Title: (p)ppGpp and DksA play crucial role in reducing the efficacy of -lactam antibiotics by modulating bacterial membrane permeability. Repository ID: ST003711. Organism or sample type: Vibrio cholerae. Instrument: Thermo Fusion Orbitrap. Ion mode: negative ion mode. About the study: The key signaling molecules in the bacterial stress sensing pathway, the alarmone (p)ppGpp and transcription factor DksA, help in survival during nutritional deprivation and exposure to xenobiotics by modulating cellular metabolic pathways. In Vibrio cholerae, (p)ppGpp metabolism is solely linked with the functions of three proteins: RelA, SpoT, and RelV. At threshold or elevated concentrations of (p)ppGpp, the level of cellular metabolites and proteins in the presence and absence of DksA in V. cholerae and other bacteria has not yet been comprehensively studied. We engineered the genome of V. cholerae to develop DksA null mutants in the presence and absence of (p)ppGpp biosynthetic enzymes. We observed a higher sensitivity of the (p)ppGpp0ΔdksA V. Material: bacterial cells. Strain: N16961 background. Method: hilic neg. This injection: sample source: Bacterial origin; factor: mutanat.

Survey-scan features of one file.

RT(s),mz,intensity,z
219,418.1232,3.3e4,-
219,267.0206,2.1e4,-
219,760.1366,1.3e4,-
219,836.0674,9.9e3,-
219,724.1598,9.8e3,-
219,345.0014,8.8e3,-
219,796.1133,8.5e3,-
219,612.0879,7.2e3,-
219,798.0919,6.5e3,-
219,342.0032,5.5e3,-
221,231.1351,3.5e4,-
221,565.9883,3.2e4,1
221,492.0557,2.4e4,1
221,528.0323,2.0e4,-
221,187.0975,1.4e4,-
221,540.0405,1.4e4,-
221,532.0090,1.2e4,-
221,423.0093,7.6e3,-
221,798.1111,6.6e3,-
221,282.0847,6.4e3,-
221,762.1154,5.7e3,-
221,221.0668,5.1e3,-
223,378.9801,4.0e4,1
223,530.0117,2.2e4,-
223,530.0293,1.5e4,-
223,569.9828,6.9e3,-
225,603.9623,1.8e4,-
225,601.9652,1.4e4,-
225,715.8509,8.6e3,-
225,713.8534,7.9e3,-
225,201.1245,7.8e3,-
225,605.9418,7.3e3,-
225,603.9444,7.1e3,-
225,514.0375,6.6e3,-
225,550.0142,6.2e3,-
225,126.0195,5.2e3,-
226,641.9183,1.2e4,-
226,639.9211,8.8e3,-
226,753.8066,7.6e3,-
226,381.8688,7.2e3,-
226,717.8480,6.2e3,-
226,643.9154,5.8e3,-
226,131.0712,5.1e3,-
228,151.0390,3.5e4,-
228,296.1002,2.8e4,-
228,261.9486,2.5e4,-
228,361.1731,1.1e4,-
228,371.8400,1.1e4,-
228,291.9623,1.1e4,-
228,331.9809,7.7e3,-
228,605.9597,6.5e3,-
228,229.0485,6.2e3,-
230,307.9362,2.7e4,-
230,208.0477,1.4e4,-
230,267.0929,1.3e4,-
230,558.8663,1.3e4,-
230,339.0476,1.1e4,-
230,447.7698,1.1e4,-
230,250.9938,1.0e4,-
230,196.0476,8.7e3,-
230,445.7725,8.2e3,-
230,708.7283,7.9e3,-
230,156.0665,6.6e3,-
230,546.8866,5.5e3,-
230,185.0819,5.3e3,-
230,301.9911,5.3e3,-
230,383.8662,5.0e3,-
230,705.5445,4.8e3,-
232,127.0011,5.5e4,-
232,259.9515,3.5e4,-
232,317.9102,3.4e4,-
232,319.9073,3.2e4,-
232,281.9335,2.0e4,-
232,560.8634,1.9e4,-
232,317.9650,1.4e4,-
232,373.8372,1.4e4,-
232,196.0727,1.1e4,-
232,301.9020,1.1e4,-
232,107.0362,1.0e4,-
232,321.9519,9.6e3,-
232,636.7937,8.5e3,-
232,710.7259,8.2e3,-
232,380.8893,7.6e3,-
232,412.9801,7.3e3,-
232,360.9031,7.1e3,-
232,634.7962,6.9e3,-
232,483.7464,6.2e3,-
232,362.9004,6.1e3,-
232,336.1587,5.5e3,-
232,375.8347,5.4e3,-
232,557.6791,5.3e3,-
232,332.0770,5.1e3,-
234,234.0036,5.3e4,-
234,248.0193,2.9e4,-
234,337.8786,2.8e4,-
234,358.1985,1.6e4,-
234,283.9306,1.3e4,-
234,309.9336,1.2e4,-
234,218.0297,1.2e4,-
234,321.9044,1.2e4,-
234,301.0917,1.2e4,-
234,115.9205,9.5e3,-
234,382.8864,7.2e3,-
234,209.8535,6.6e3,-
234,692.7548,6.2e3,-
234,635.6065,6.2e3,-
234,407.8168,5.8e3,-
234,263.9460,5.0e3,-
235,208.0008,2.4e4,-
235,243.9776,2.3e4,-
235,203.1037,1.7e4,-
235,180.0162,1.6e4,-
235,562.8606,1.2e4,-
235,213.0378,9.0e3,-
235,232.0453,8.5e3,-
235,301.9363,7.3e3,-
235,544.8896,6.9e3,-
235,633.6092,6.8e3,-
235,449.7671,6.8e3,-
235,339.8761,6.6e3,-
235,617.6352,6.5e3,-
235,712.7231,6.0e3,-
235,150.0192,5.7e3,-
235,595.6356,5.4e3,-
235,166.0369,5.4e3,-
237,139.0229,3.0e4,-
237,245.9747,1.5e4,-
237,707.5413,9.7e3,-
237,523.6997,9.7e3,-
237,211.0013,9.3e3,-
237,234.1582,8.3e3,-
237,304.0633,8.0e3,-
237,303.9332,7.7e3,-
237,209.9978,7.6e3,-
237,340.0223,6.4e3,-
237,173.0041,5.8e3,-
237,160.8436,5.8e3,-
237,202.9605,5.7e3,-
237,631.6120,5.5e3,-
237,213.1496,5.3e3,-
237,164.0352,4.9e3,-
237,183.1026,4.8e3,-
239,181.0479,3.2e4,-
239,302.0664,2.7e4,-
239,182.0319,1.2e4,-
239,166.8605,9.4e3,-
239,164.8391,7.9e3,-
239,116.0796,7.1e3,-
239,138.0420,6.2e3,-
239,324.9265,5.0e3,-
241,162.9398,1.5e4,-
241,244.1304,1.1e4,-
241,287.1250,9.4e3,-
241,72.0089,8.7e3,-
241,168.8575,8.6e3,-
241,226.9367,5.5e3,-
241,384.8308,5.4e3,-
241,298.1566,5.2e3,-
242,334.6942,5.1e4,-
242,146.9658,2.4e4,-
242,180.0594,1.8e4,-
242,690.3807,1.2e4,-
242,152.9862,1.1e4,-
242,154.0369,1.0e4,-
242,320.7174,1.0e4,-
242,222.9681,1.0e4,-
242,96.9219,9.5e3,-
242,283.7862,9.2e3,-
242,361.7134,7.9e3,-
242,348.9254,6.9e3,-
242,374.8020,6.4e3,-
242,244.9824,6.4e3,-
242,435.6460,5.9e3,-
242,120.9287,5.5e3,-
244,119.9468,4.2e4,-
244,260.7615,3.9e4,-
244,408.6269,2.6e4,-
244,392.6527,1.2e4,-
244,630.4249,1.2e4,-
244,162.8423,9.5e3,-
244,538.5206,9.1e3,-
244,144.0453,8.6e3,-
244,93.0344,7.7e3,-
244,310.8982,7.0e3,-
244,232.0592,6.9e3,-
244,344.7231,6.5e3,-
244,412.6216,5.9e3,-
244,180.0527,5.8e3,-
244,118.0409,5.6e3,-
244,418.3259,5.6e3,-
244,188.9717,5.4e3,-
244,433.6487,5.2e3,-
244,238.8011,5.0e3,-
244,414.8504,5.0e3,-
246,278.0551,4.5e4,1
246,112.8959,3.4e4,-
246,102.9567,2.6e4,-
246,482.5594,2.5e4,-
246,220.9711,2.1e4,-
246,137.9178,1.9e4,-
246,240.7932,1.5e4,-
246,276.8248,1.2e4,-
246,688.3835,1.2e4,-
246,244.7875,1.0e4,-
246,140.9860,9.7e3,-
246,164.8393,9.2e3,-
246,686.3868,8.2e3,-
246,208.9347,8.0e3,-
246,486.5541,8.0e3,-
246,618.4455,7.8e3,-
246,560.4866,7.7e3,-
246,364.7731,7.3e3,-
246,145.9496,6.7e3,-
246,394.6501,6.5e3,-
246,694.3752,6.5e3,-
246,99.0450,6.2e3,-
246,764.3136,6.1e3,-
246,252.9889,5.3e3,-
246,600.4750,5.1e3,-
246,200.1737,5.0e3,-
248,182.8345,3.5e4,-
248,316.7230,3.2e4,-
248,120.9276,2.6e4,-
248,336.6915,2.2e4,-
248,314.7259,2.0e4,-
248,112.8969,1.4e4,-
248,259.8164,1.4e4,-
248,121.9439,1.3e4,-
248,464.5876,1.2e4,-
248,268.7933,1.2e4,-
248,704.3575,1.1e4,-
248,290.8406,1.1e4,-
248,554.4947,1.1e4,-
248,708.3519,1.1e4,-
248,632.4221,1.0e4,-
248,130.9573,1.0e4,-
248,329.1528,1.0e4,-
248,616.4479,9.8e3,-
248,314.7311,9.2e3,-
248,342.7259,9.2e3,-
248,288.0840,8.4e3,-
248,108.0215,8.3e3,-
248,507.5812,8.1e3,-
248,280.8118,6.8e3,-
248,338.6890,6.2e3,-
248,583.5112,6.2e3,-
248,416.8475,5.7e3,-
248,470.5801,5.5e3,-
248,302.7462,5.2e3,-
248,340.7287,5.1e3,-
248,260.8510,5.1e3,-
248,388.6641,4.8e3,-
249,185.0220,3.8e4,-
249,257.8193,3.6e4,-
249,112.9855,2.8e4,-
249,406.6296,2.7e4,-
249,116.9723,1.8e4,-
249,556.4921,1.6e4,-
249,706.3547,1.5e4,-
249,466.5851,1.4e4,-
249,153.0304,1.4e4,-
249,404.6325,1.4e4,-
249,306.0581,1.3e4,-
249,468.5825,1.0e4,-
249,542.5151,9.7e3,-
249,391.0212,9.4e3,-
249,513.1496,9.4e3,-
249,294.1794,8.7e3,-
249,286.8537,8.3e3,-
249,278.8221,8.0e3,-
249,492.2136,7.8e3,-
249,160.9113,6.9e3,-
249,366.7704,6.9e3,-
249,274.8667,6.5e3,-
249,352.7548,5.9e3,-
249,213.8798,5.8e3,-
249,293.0032,5.5e3,-
249,240.7983,5.4e3,-
249,192.9586,5.3e3,-
249,298.7520,4.9e3,-
251,256.7672,4.9e4,-
251,477.1728,4.0e4,-
251,410.6242,1.5e4,-
251,300.8693,1.3e4,-
251,266.7961,1.3e4,-
251,262.7590,1.2e4,-
251,222.0304,1.1e4,-
251,614.4508,1.0e4,-
251,478.5650,8.9e3,-
251,248.1739,7.8e3,-
251,316.9950,7.6e3,-
251,990.1060,7.2e3,-
251,85.0041,6.7e3,-
251,212.0751,5.9e3,-
251,780.2872,5.6e3,-
251,468.2475,5.5e3,-
251,376.7993,5.4e3,-
251,330.8356,5.4e3,-
251,160.9354,5.4e3,-
251,284.8954,5.2e3,-
251,500.6591,4.9e3,-
251,970.1374,4.8e3,-
253,255.8222,3.7e4,-
253,540.5177,1.4e4,-
253,292.8378,8.3e3,-
253,324.9138,8.1e3,-
253,634.4195,7.2e3,-
253,344.1829,6.9e3,-
253,158.1266,6.3e3,-
253,312.7338,6.3e3,-
253,702.3602,6.2e3,-
253,316.7283,5.6e3,-
253,341.7449,5.6e3,-
253,189.0349,5.3e3,-
253,562.4841,5.2e3,-
253,676.4044,5.1e3,-
253,374.9854,4.8e3,-
253,984.1142,4.8e3,-
253,210.9316,4.8e3,-
253,169.0869,4.8e3,-
255,318.7202,2.8e4,-
255,480.5622,2.0e4,-
255,242.7903,1.9e4,-
255,485.2732,1.6e4,-
255,390.6552,1.4e4,-
255,558.4893,1.4e4,-
255,392.0795,1.1e4,-
255,187.0378,1.1e4,-
255,692.3779,1.0e4,-
255,417.1016,9.0e3,-
255,986.1116,8.9e3,-
255,285.7834,8.5e3,-
255,104.9537,8.3e3,-
255,336.0952,7.9e3,-
255,302.0995,7.8e3,-
255,988.1087,7.6e3,-
255,356.7416,6.6e3,-
255,766.3107,6.5e3,-
255,674.4071,6.2e3,-
255,710.3493,6.1e3,-
255,240.9524,5.2e3,-
255,287.7806,5.1e3,-
257,390.0824,3.1e4,-
257,484.5568,1.8e4,-
257,186.8285,1.4e4,-
257,359.7160,1.2e4,-
257,256.9029,9.6e3,-
257,478.1764,8.7e3,-
257,326.1879,7.8e3,-
257,612.4539,7.7e3,-
257,367.1360,6.9e3,-
257,302.8668,5.9e3,-
257,314.8851,5.7e3,-
257,350.7966,5.2e3,-
257,420.2507,4.8e3,-
258,145.0141,5.5e4,-
258,110.8999,1.9e4,-
258,151.0611,1.6e4,-
258,464.0149,1.0e4,-
258,282.8090,8.2e3,-
258,359.1252,8.1e3,-
258,169.8771,6.9e3,-
258,408.9466,6.1e3,-
258,127.0763,5.7e3,-
258,127.0147,5.5e3,-
258,453.2287,5.2e3,-
260,330.6999,4.0e4,-
260,628.4277,9.6e3,-
260,388.6583,6.4e3,-
260,762.3166,6.0e3,-
260,270.7906,5.7e3,-
262,184.8314,3.1e4,-
262,400.1463,1.0e4,-
262,357.7188,8.4e3,-
262,372.9885,6.0e3,-
262,277.0153,5.8e3,-
262,972.1344,5.4e3,-
262,80.9166,4.9e3,-
264,326.1095,2.5e4,-
264,206.0170,1.3e4,-
264,544.5126,7.4e3,-
264,305.0992,6.5e3,-
264,331.9892,5.4e3,-
264,110.0246,5.3e3,-
265,300.0857,1.2e4,-
265,159.0662,9.6e3,-
265,198.0748,8.2e3,-
265,118.9693,7.6e3,-
265,296.0988,6.9e3,-
265,466.0121,6.8e3,-
265,672.4106,6.6e3,-
265,114.9339,6.0e3,-
265,165.0224,5.1e3,-
265,598.4775,5.1e3,-
265,464.1526,4.9e3,-
267,188.0460,1.2e4,-
267,355.1090,9.7e3,-
267,329.9921,8.4e3,-
267,391.0859,5.9e3,-
267,78.9187,5.4e3,-
